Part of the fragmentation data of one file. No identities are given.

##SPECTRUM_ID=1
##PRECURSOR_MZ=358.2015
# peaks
358.202  100.0

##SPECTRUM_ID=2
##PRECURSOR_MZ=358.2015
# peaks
189.091  3.7
206.118  100.0
327.159  13.5

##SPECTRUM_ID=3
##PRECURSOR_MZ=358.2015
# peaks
189.091  3.3
206.118  100.0
327.159  13.2

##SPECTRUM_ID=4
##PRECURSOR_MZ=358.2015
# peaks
189.091  3.1
206.118  100.0
327.159  13.6

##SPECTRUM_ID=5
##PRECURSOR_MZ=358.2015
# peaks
189.091  2.8
206.118  100.0
327.159  12.8
